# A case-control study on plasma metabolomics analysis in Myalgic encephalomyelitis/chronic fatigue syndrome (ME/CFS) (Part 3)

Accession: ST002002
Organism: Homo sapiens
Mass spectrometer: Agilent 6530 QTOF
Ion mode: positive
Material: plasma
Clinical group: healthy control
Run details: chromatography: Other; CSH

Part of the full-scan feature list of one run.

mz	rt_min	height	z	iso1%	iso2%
218.122	2.86	2.5e3	-	-	-
208.168	2.87	1.1e4	-	-	-
198.183	2.87	6.3e3	-	-	-
270.241	2.87	3.5e3	-	-	-
555.178	2.87	3.0e3	-	-	-
408.307	2.88	1.1e4	-	-	-
244.190	2.88	8.9e3	-	-	-
459.413	2.88	6.0e3	-	-	-
367.267	2.88	5.8e3	-	-	-
454.362	2.88	4.9e3	-	-	-
360.317	2.88	2.5e3	-	-	-
445.389	2.89	7.4e3	-	-	-
173.128	2.89	3.2e3	-	-	-
255.237	2.90	3.6e3	-	-	-
242.123	2.90	3.4e3	-	-	-
440.216	2.90	2.7e3	-	-	-
402.329	2.90	3.4e3	-	-	-
197.175	2.90	3.0e3	-	-	-
237.174	2.91	2.8e3	-	-	-
239.148	2.92	3.2e3	-	-	-
560.953	2.92	2.6e3	-	-	-
750.562	2.92	2.5e3	-	-	-
387.280	2.93	4.2e3	-	-	-
348.309	2.94	3.3e3	-	-	-
367.275	2.95	8.4e3	-	-	-
240.228	2.95	6.3e3	-	-	-
432.400	2.95	3.8e3	-	-	-
219.207	2.95	2.6e3	-	-	-
162.120	2.95	2.4e3	-	-	-
269.243	2.95	2.4e3	-	-	-
545.934	2.95	2.7e3	-	-	-
253.239	2.96	8.5e3	-	-	-
588.446	2.96	6.6e3	1	49	-
283.262	2.96	3.9e3	-	-	-
138.906	2.96	2.9e3	-	-	-
206.092	2.96	2.7e3	-	-	-
602.461	2.96	2.6e3	1	55	-
523.328	2.96	2.5e3	-	-	-
338.092	2.97	3.8e3	-	-	-
199.171	2.97	2.9e3	-	-	-
276.197	2.98	2.5e3	-	-	-
245.189	3.00	3.0e3	-	-	-
239.148	3.00	2.7e3	-	-	-
536.912	3.00	2.6e3	-	-	-
154.123	3.00	2.5e3	-	-	-
408.309	3.00	1.0e4	-	-	-
459.413	3.00	7.1e3	-	-	-
445.389	3.00	6.0e3	-	-	-
146.153	3.01	3.6e3	-	-	-
340.392	3.01	3.3e3	-	-	-
219.204	3.01	2.4e3	-	-	-
433.405	3.02	4.2e3	-	-	-
136.066	3.02	3.9e3	-	-	-
411.335	3.02	2.4e3	-	-	-
449.330	3.02	2.3e3	-	-	-
383.256	3.03	7.7e3	-	-	-
381.289	3.03	5.5e3	-	-	-
444.382	3.03	4.9e3	-	-	-
592.948	3.03	4.2e3	1	43	-
302.146	3.03	3.6e3	-	-	-
702.578	3.03	3.1e3	-	-	-
538.339	3.03	2.7e3	-	-	-
734.025	3.03	2.6e3	-	-	-
140.075	3.03	2.3e3	-	-	-
775.160	3.04	9.0e3	-	-	-
350.258	3.04	8.7e3	-	-	-
520.884	3.04	7.3e3	1	38	-
479.387	3.04	4.8e3	-	-	-
695.599	3.04	4.4e3	-	-	-
272.261	3.04	4.2e3	-	-	-
545.927	3.04	3.4e3	-	-	-
573.924	3.04	3.0e3	1	45	-
508.862	3.04	2.8e3	-	-	-
712.006	3.04	2.6e3	-	-	-
253.243	3.05	1.0e4	-	-	-
404.371	3.05	7.9e3	1	35	-
418.385	3.05	7.8e3	-	-	-
544.922	3.05	4.5e3	-	-	-
200.076	3.05	4.4e3	-	-	-
308.205	3.05	4.2e3	-	-	-
536.911	3.05	3.5e3	-	-	-
533.279	3.06	5.2e3	1	43	-
667.474	3.06	3.7e3	-	-	-
552.400	3.06	3.2e3	-	-	-
645.464	3.07	5.7e3	2	60	-
426.203	3.07	3.5e3	-	-	-
678.476	3.08	3.4e3	-	-	-
426.199	3.08	2.7e3	-	-	-
623.449	3.09	5.2e3	-	-	-
255.233	3.09	4.8e3	-	-	-
464.365	3.09	4.8e3	-	-	-
601.440	3.09	3.8e3	2	110	-
579.423	3.10	7.0e3	2	63	-
138.124	3.10	3.7e3	-	-	-
267.256	3.10	3.7e3	-	-	-
253.239	3.11	9.3e3	-	-	-
557.412	3.11	5.4e3	-	-	-
197.176	3.11	3.9e3	-	-	-
219.208	3.11	2.7e3	-	-	-
535.910	3.12	8.6e3	-	-	-
535.398	3.12	5.1e3	-	-	-
560.399	3.12	5.1e3	-	-	-
1052.759	3.12	2.6e3	-	-	-
136.065	3.14	3.6e3	-	-	-
491.372	3.14	3.1e3	-	-	-
379.234	3.14	2.7e3	-	-	-
350.255	3.15	8.5e3	1	33	-
258.100	3.15	5.4e3	-	-	-
430.372	3.15	5.0e3	-	-	-
614.904	3.15	4.3e3	-	-	-
206.090	3.15	4.3e3	-	-	-
308.205	3.15	4.0e3	-	-	-
699.442	3.15	3.1e3	-	-	-
214.092	3.15	3.1e3	-	-	-
537.208	3.15	3.0e3	-	-	-
530.906	3.15	2.8e3	-	-	-
371.315	3.15	9.0e3	-	-	-
393.292	3.15	8.7e3	-	-	-
303.307	3.15	6.1e3	-	-	-
548.925	3.15	6.0e3	-	-	-
631.931	3.15	6.0e3	-	-	-
140.071	3.15	5.1e3	-	-	-
524.881	3.15	3.8e3	-	-	-
920.687	3.15	3.1e3	-	-	-
246.240	3.15	3.1e3	-	-	-
597.165	3.15	2.9e3	-	-	-
379.241	3.15	2.7e3	-	-	-
217.110	3.15	2.6e3	-	-	-
590.872	3.15	2.4e3	-	-	-
290.271	3.15	2.3e3	-	-	-
819.596	3.16	1.1e4	1	58	17
270.021	3.16	6.1e3	-	-	-
151.098	3.16	4.5e3	-	-	-
518.370	3.16	4.3e3	-	-	-
595.166	3.16	4.2e3	-	-	-
842.632	3.16	3.8e3	1	63	-
876.663	3.17	3.3e3	-	-	-
420.329	3.17	2.4e3	-	-	-
521.888	3.18	3.0e3	-	-	-
308.212	3.18	2.7e3	-	-	-
945.216	3.18	2.6e3	1	53	-
276.193	3.18	2.4e3	-	-	-
302.146	3.19	4.1e3	-	-	-
411.340	3.19	2.9e3	-	-	-
340.390	3.20	6.4e3	-	-	-
230.139	3.20	5.8e3	-	-	-
219.205	3.20	2.7e3	-	-	-
607.972	3.20	2.3e3	-	-	-
214.088	3.21	2.9e3	-	-	-
123.081	3.21	2.3e3	-	-	-
551.928	3.22	5.6e3	-	-	-
214.195	3.22	4.3e3	-	-	-
436.336	3.22	4.3e3	-	-	-
205.188	3.22	3.2e3	-	-	-
242.225	3.22	2.9e3	-	-	-
341.396	3.22	2.9e3	-	-	-
352.249	3.23	4.3e3	-	-	-
606.973	3.23	4.2e3	-	-	-
592.955	3.23	3.3e3	-	-	-
518.885	3.23	3.3e3	-	-	-
562.950	3.24	1.0e4	-	-	-
367.266	3.24	7.7e3	-	-	-
371.313	3.24	6.7e3	-	-	-
255.232	3.24	5.4e3	-	-	-
414.266	3.24	4.4e3	-	-	-
362.332	3.24	3.5e3	-	-	-
162.120	3.24	3.3e3	-	-	-
383.318	3.24	3.0e3	-	-	-
377.341	3.24	2.9e3	-	-	-
725.520	3.24	2.7e3	2	92	-
502.825	3.24	2.6e3	-	-	-
348.305	3.24	2.4e3	-	-	-
402.357	3.24	2.3e3	-	-	-
590.432	3.25	7.0e3	1	42	-
250.988	3.25	4.5e3	-	-	-
489.313	3.25	7.5e3	-	-	-
390.281	3.25	3.1e3	-	-	-
331.285	3.25	3.0e3	-	-	-
703.499	3.25	3.0e3	-	-	-
345.297	3.25	3.0e3	-	-	-
521.892	3.25	2.4e3	-	-	-
681.992	3.26	2.6e3	-	-	-
420.305	3.26	2.4e3	-	-	-
587.944	3.26	2.4e3	-	-	-
376.341	3.27	9.6e3	1	23	-
323.194	3.27	3.2e3	-	-	-
460.432	3.27	3.2e3	-	-	-
440.214	3.28	3.5e3	-	-	-
446.383	3.29	8.7e3	1	40	-
445.369	3.29	8.1e3	-	-	-
568.381	3.30	3.4e3	-	-	-
272.255	3.30	3.3e3	-	-	-
502.453	3.30	2.8e3	-	-	-
629.195	3.30	8.8e3	1	59	-
166.102	3.30	2.9e3	-	-	-
336.324	3.31	1.1e4	-	-	-
380.358	3.31	6.2e3	-	-	-
411.344	3.31	2.9e3	-	-	-
437.442	3.31	2.4e3	-	-	-
593.941	3.32	3.8e3	-	-	-
